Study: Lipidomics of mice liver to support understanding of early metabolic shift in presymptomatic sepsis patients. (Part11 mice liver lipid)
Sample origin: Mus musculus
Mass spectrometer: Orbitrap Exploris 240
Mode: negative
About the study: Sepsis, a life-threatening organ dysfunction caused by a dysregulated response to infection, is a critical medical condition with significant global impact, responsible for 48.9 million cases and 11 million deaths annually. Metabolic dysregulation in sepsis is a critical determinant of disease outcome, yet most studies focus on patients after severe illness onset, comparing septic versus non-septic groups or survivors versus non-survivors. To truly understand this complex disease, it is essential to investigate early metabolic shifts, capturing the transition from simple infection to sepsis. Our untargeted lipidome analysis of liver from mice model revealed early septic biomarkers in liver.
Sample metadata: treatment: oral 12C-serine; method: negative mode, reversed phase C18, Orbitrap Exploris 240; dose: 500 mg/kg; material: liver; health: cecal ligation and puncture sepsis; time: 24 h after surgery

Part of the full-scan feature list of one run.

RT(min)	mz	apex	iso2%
9.03	1024.523	5.1e4	-
9.03	449.312	5.0e4	-
9.04	820.511	2.0e5	-
9.04	963.562	1.4e5	-
9.04	992.571	1.2e5	-
9.04	1040.567	7.6e4	-
9.04	1068.509	5.9e4	-
9.04	817.520	5.0e4	-
9.05	790.539	2.7e5	-
9.05	728.523	2.1e5	-
9.05	687.496	6.4e4	-
9.06	850.491	5.1e4	-
9.09	888.497	5.7e4	-
9.10	834.525	9.2e4	-
9.11	830.523	8.2e4	-
9.11	770.530	6.0e4	-
9.12	908.517	2.3e5	13
9.12	914.535	1.6e5	-
9.12	838.558	1.4e5	-
9.12	816.518	9.0e4	-
9.12	1038.478	5.1e4	-
9.12	898.500	5.0e4	-
9.13	976.505	1.5e5	20
9.13	836.521	6.3e4	46
9.14	1044.493	7.0e4	-
9.14	906.612	5.6e4	-
9.14	366.911	5.4e4	-
9.15	839.562	6.9e4	-
9.16	769.537	7.6e4	-
9.17	378.918	1.3e5	-
9.17	242.898	5.3e4	-
9.17	218.817	5.3e4	-
9.20	570.847	1.0e5	-
9.22	814.595	7.5e4	-
9.22	446.906	5.7e4	-
9.23	863.568	6.5e4	-
9.24	248.900	1.1e5	-
9.24	228.846	5.1e4	-
9.25	220.814	5.7e4	-
9.25	424.911	5.1e4	-
9.26	356.923	5.0e4	-
9.29	313.054	9.7e4	-
9.30	922.578	5.5e4	-
9.31	228.960	2.2e5	-
9.31	212.946	7.1e4	-
9.32	257.955	8.0e4	-
9.33	261.892	1.8e5	-
9.33	318.937	8.6e4	-
9.33	774.543	7.9e4	-
9.33	1131.479	6.1e4	-
9.33	1128.470	5.2e4	-
9.34	204.974	2.3e5	-
9.34	1194.450	6.5e4	-
9.34	203.978	6.3e4	-
9.34	566.284	4.9e4	-
9.35	724.528	5.5e4	-
9.36	738.508	2.8e5	-
9.36	274.960	2.7e5	-
9.36	271.921	2.6e5	-
9.36	229.874	2.4e5	-
9.36	995.502	2.3e5	-
9.36	816.575	2.2e5	-
9.36	752.522	2.1e5	-
9.36	390.871	1.9e5	-
9.36	299.919	1.9e5	-
9.36	281.950	1.7e5	-
9.36	246.965	1.7e5	-
9.36	365.884	1.3e5	-
9.36	1059.495	1.3e5	-
9.36	303.939	1.2e5	-
9.36	273.918	1.0e5	-
9.36	826.561	1.0e5	-
9.36	328.966	8.0e4	-
9.36	616.224	7.4e4	-
9.36	245.984	7.1e4	-
9.37	822.569	2.1e5	-
9.37	1004.526	1.4e5	-
9.37	1200.468	1.1e5	-
9.37	914.494	6.8e4	-
9.37	300.003	6.8e4	-
9.37	297.004	6.6e4	-
9.37	1144.447	6.5e4	-
9.37	1062.481	6.5e4	-
9.37	1125.460	6.3e4	-
9.37	461.115	4.9e4	-
9.38	1086.483	1.2e5	-
9.38	1008.474	1.1e5	-
9.38	931.524	1.1e5	-
9.38	730.530	9.9e4	-
9.38	950.508	9.9e4	-
9.38	300.013	8.4e4	-
9.38	1076.460	7.8e4	-
9.38	535.288	7.1e4	-
9.38	1021.498	6.8e4	-
9.38	1082.470	6.3e4	-
9.38	753.514	5.2e4	-
9.39	1064.491	2.8e5	-
9.39	804.497	2.1e5	-
9.39	698.513	1.6e5	-
9.39	804.448	9.1e4	-
9.39	817.553	9.0e4	-
9.39	958.502	7.5e4	-
9.39	1206.487	6.7e4	-
9.39	1116.501	6.6e4	-
9.39	417.207	6.4e4	-
9.40	889.545	2.6e5	-
9.40	825.472	1.9e5	-
9.40	1034.537	1.1e5	-
9.40	987.547	1.1e5	-
9.40	565.281	1.0e5	-
9.40	1054.463	7.1e4	-
9.40	201.147	6.9e4	-
9.40	1096.510	6.8e4	-
9.40	1262.436	6.4e4	-
9.40	1014.490	6.1e4	-
9.40	852.506	5.2e4	-
9.40	1123.453	4.9e4	-
9.42	992.494	2.4e5	-
9.42	1132.479	2.3e5	-
9.42	203.087	2.0e5	-
9.42	966.551	1.9e5	-
9.42	1018.494	1.8e5	-
9.42	940.490	1.6e5	-
9.42	951.519	1.1e5	-
9.42	954.504	1.0e5	-
9.42	201.071	1.0e5	-
9.42	1087.490	7.9e4	-
9.42	947.508	7.6e4	90
9.42	998.509	7.4e4	-
9.42	1048.514	6.8e4	61
9.43	924.508	2.7e5	-
9.43	956.523	2.1e5	-
9.43	1065.495	1.6e5	-
9.43	805.479	1.3e5	-
9.43	842.591	1.2e5	-
9.43	1020.500	9.6e4	-
9.43	318.023	8.6e4	-
9.43	1154.469	7.4e4	-
9.43	878.510	6.9e4	-
9.43	1022.493	6.5e4	-
9.43	937.542	6.4e4	-
9.43	801.613	5.5e4	-
9.43	915.500	5.2e4	-
9.44	744.555	8.2e4	-
9.44	796.508	5.5e4	-
9.44	1025.518	5.4e4	-
9.44	449.312	5.0e4	-
9.44	1010.476	5.0e4	-
9.45	1063.488	1.1e5	-
9.45	941.496	7.8e4	-
9.45	1193.447	6.7e4	-
9.45	955.507	6.3e4	-
9.46	1019.504	1.1e5	-
9.46	1066.498	8.1e4	-
9.46	1122.452	7.9e4	-
9.46	843.591	7.1e4	-
9.46	1134.486	5.6e4	-
9.46	308.935	5.2e4	-
9.47	1138.498	1.6e5	-
9.47	946.505	1.1e5	-
9.47	890.549	1.0e5	-
9.47	823.571	6.1e4	-
9.47	1102.527	5.9e4	-
9.47	1164.500	5.0e4	-
9.48	225.897	1.7e5	-
9.48	200.859	6.9e4	-
9.48	879.520	5.6e4	-
9.49	1024.512	9.0e4	-
9.49	211.949	7.8e4	-
9.49	1009.478	7.8e4	-
9.49	1268.456	7.3e4	-
9.49	1201.470	6.5e4	-
9.50	930.521	1.8e5	-
9.50	1060.482	1.1e5	-
9.50	818.563	6.1e4	-
9.50	1148.452	6.1e4	-
9.51	271.007	1.9e5	-
9.51	827.628	1.6e5	-
9.51	1155.476	5.3e4	-
9.52	295.043	5.2e4	-
9.54	231.917	9.1e4	-
9.54	263.889	7.5e4	-
9.54	750.543	5.8e4	-
9.54	303.939	5.1e4	-
9.54	209.834	5.1e4	-
9.54	638.833	5.0e4	-
9.55	221.842	2.2e5	-
9.55	215.868	2.0e5	-
9.55	207.837	1.7e5	-
9.55	205.840	1.5e5	-
9.55	217.866	1.2e5	-
9.55	261.892	1.2e5	-
9.55	274.960	7.4e4	-
9.55	246.965	6.1e4	-
9.55	362.934	5.9e4	-
9.55	914.586	5.6e4	-
9.55	322.887	5.2e4	-
9.56	257.819	8.2e4	-
9.56	494.106	7.7e4	-
9.56	255.822	7.0e4	-
9.56	212.911	6.1e4	-
9.57	378.918	9.8e4	-
9.57	446.906	5.0e4	-
9.58	913.582	1.3e5	-
9.58	260.932	5.6e4	-
9.58	232.915	5.3e4	-
9.59	754.539	1.3e5	-
9.59	662.372	8.8e4	-
9.59	299.919	5.2e4	-
9.60	788.545	1.5e5	-
9.60	257.956	8.3e4	-
9.61	696.487	1.3e5	-
9.61	996.516	1.1e5	-
9.61	608.506	1.1e5	-
9.61	1110.497	5.5e4	-
9.62	661.369	2.3e5	-
9.62	203.074	1.3e5	-
9.62	624.478	8.1e4	-
9.62	1044.509	6.4e4	-
9.62	1188.512	6.0e4	-
9.63	681.427	2.2e5	-
9.63	663.367	1.8e5	-
9.63	974.522	1.6e5	42
9.63	1057.474	1.1e5	-
9.64	910.483	1.8e5	-
9.64	536.504	1.6e5	-
9.64	988.566	1.0e5	-
9.64	980.536	9.0e4	-
9.64	935.465	7.9e4	-
9.64	929.531	7.4e4	-
9.64	697.490	6.8e4	-
9.64	970.574	6.7e4	-
9.64	1034.479	6.0e4	-
9.64	1136.496	6.0e4	-
9.64	867.568	5.9e4	-
9.64	918.488	5.8e4	-
9.64	583.483	5.4e4	-
9.64	851.499	5.1e4	-
9.66	621.521	1.0e5	-
9.66	1328.051	9.2e4	-
9.66	277.184	7.0e4	-
9.67	1120.523	2.0e5	-
9.67	1054.542	1.2e5	-
9.67	713.512	1.1e5	-
9.67	1059.564	1.1e5	-
9.67	1006.538	1.1e5	-
9.67	853.534	8.8e4	-
9.67	676.520	8.1e4	-
9.67	973.512	7.9e4	-
9.67	972.455	7.3e4	-
9.67	1098.528	6.2e4	-
9.67	344.135	6.0e4	-
9.67	755.542	6.0e4	-
9.68	888.504	2.8e5	24
9.68	904.520	2.0e5	-
9.68	875.509	1.5e5	-
9.68	953.516	1.3e5	-
9.68	1118.443	1.1e5	-
9.68	942.487	9.1e4	-
9.68	855.701	7.2e4	-
9.68	1069.517	7.0e4	-
9.68	1041.520	6.5e4	-
9.68	1183.497	6.4e4	-
9.68	1084.555	6.0e4	-
9.68	1046.520	6.0e4	-
9.68	227.493	5.6e4	-
9.68	855.511	5.6e4	-
9.68	977.470	5.4e4	-
9.69	912.549	2.5e5	-
9.69	968.571	2.1e5	-
9.69	1050.455	1.9e5	-
9.69	1114.506	1.7e5	-
9.69	978.459	1.1e5	-
9.69	1124.459	6.6e4	-
9.69	1074.525	5.8e4	-
9.69	1186.430	5.1e4	-
9.70	871.581	2.4e5	-
9.70	938.553	2.0e5	-
9.70	936.469	1.0e5	108
9.70	1049.454	7.9e4	-
9.70	1113.505	7.4e4	-
9.70	981.466	6.8e4	-
9.71	848.498	2.7e5	43
9.71	491.359	2.5e5	-
9.71	952.513	2.4e5	-
9.71	1121.528	1.0e5	-
9.71	1016.568	9.9e4	-
9.71	916.485	9.8e4	-
9.71	1036.560	8.5e4	-
9.71	1068.510	8.5e4	-
9.71	940.469	6.5e4	-
9.71	890.463	5.6e4	-
9.71	1126.473	5.1e4	-
9.72	1053.539	2.6e5	-
9.72	874.500	2.1e5	-
9.72	972.509	1.2e5	-
9.72	1042.511	1.1e5	-
9.72	1058.553	1.1e5	-
9.72	449.312	7.1e4	-
9.72	1004.458	6.9e4	84
9.72	593.122	5.7e4	-
9.72	1046.447	5.7e4	-
9.72	1021.506	5.2e4	-
9.72	1102.465	5.1e4	-
9.73	994.500	1.2e5	-
9.73	1115.511	9.9e4	-
9.73	1051.459	9.4e4	-
9.73	861.535	7.4e4	-
9.73	1000.523	7.2e4	-
9.74	235.926	2.2e5	-
9.74	239.949	1.9e5	-
9.74	225.897	1.8e5	-
9.74	1056.471	1.7e5	-
9.74	914.550	1.3e5	-
9.74	1045.518	8.0e4	-
9.74	227.894	7.5e4	-
9.74	1072.445	5.6e4	-
9.74	626.253	4.9e4	-
9.75	928.522	1.1e5	-
9.75	1043.514	7.3e4	-
9.75	1119.446	6.0e4	-
9.75	1104.475	5.8e4	-
9.75	917.488	5.3e4	-
9.76	994.439	6.4e4	-
9.76	981.541	5.3e4	-
9.76	1082.475	5.3e4	-
9.76	776.553	5.0e4	-
9.78	1058.486	8.3e4	-
9.78	1001.534	6.5e4	-
9.79	1182.493	1.2e5	-
9.79	504.135	1.1e5	-
9.79	241.946	6.4e4	-
9.80	295.043	5.0e4	-
9.81	949.598	7.4e4	-
9.81	342.051	6.0e4	-
9.82	775.549	9.3e4	-
9.82	1010.566	6.1e4	-
9.82	265.148	5.1e4	-
9.83	254.957	1.6e5	-
9.83	308.908	7.9e4	-
9.83	274.960	7.8e4	-
9.83	362.934	5.9e4	-
9.84	502.137	1.5e5	-
9.84	725.442	1.3e5	-
9.84	948.594	1.0e5	-
9.84	440.911	5.0e4	-
9.85	721.468	6.4e4	-
9.85	727.310	5.2e4	-
9.86	492.109	9.8e4	95
9.86	638.834	6.3e4	-
9.88	310.931	1.8e5	-
9.88	372.901	1.6e5	-
9.88	734.338	5.4e4	79
9.88	310.870	5.3e4	-
9.89	724.309	1.4e5	94
9.89	255.822	1.2e5	-
9.89	508.876	1.1e5	-
9.89	212.911	9.5e4	-
9.89	226.966	7.3e4	-
9.89	200.859	6.8e4	-
9.89	246.965	5.6e4	-
9.89	219.892	5.1e4	-
9.90	440.889	2.2e5	-
9.90	570.846	1.0e5	-
9.90	456.862	4.9e4	-
9.91	288.936	2.2e5	17
9.91	378.918	1.2e5	-
9.91	434.872	1.0e5	-
9.91	294.885	1.0e5	-
9.91	502.859	9.3e4	-
9.91	248.900	9.0e4	-
9.91	576.863	8.0e4	-
9.91	242.898	5.4e4	-
9.91	430.860	5.0e4	-
9.92	257.819	1.3e5	-
9.92	303.939	7.0e4	-
9.92	228.846	5.5e4	-
9.92	221.889	5.3e4	-
9.92	299.866	5.1e4	-
9.92	305.936	5.0e4	-
9.93	321.904	8.1e4	-
9.93	232.915	5.4e4	-
9.93	892.606	5.4e4	-
9.93	446.906	5.2e4	-
9.94	207.837	2.8e5	-
9.94	205.840	2.5e5	-
9.94	263.889	8.6e4	-
9.94	209.834	8.3e4	-
9.94	220.814	7.1e4	-
9.94	223.839	6.6e4	-
9.94	218.817	6.3e4	-
9.95	215.868	2.5e5	-
9.95	217.866	1.8e5	-
9.95	229.921	1.6e5	-
9.95	261.892	1.4e5	-
9.95	231.918	1.2e5	-
9.95	365.884	5.8e4	-
9.95	313.968	5.7e4	-
9.95	322.887	5.7e4	-
9.96	748.528	7.3e4	-
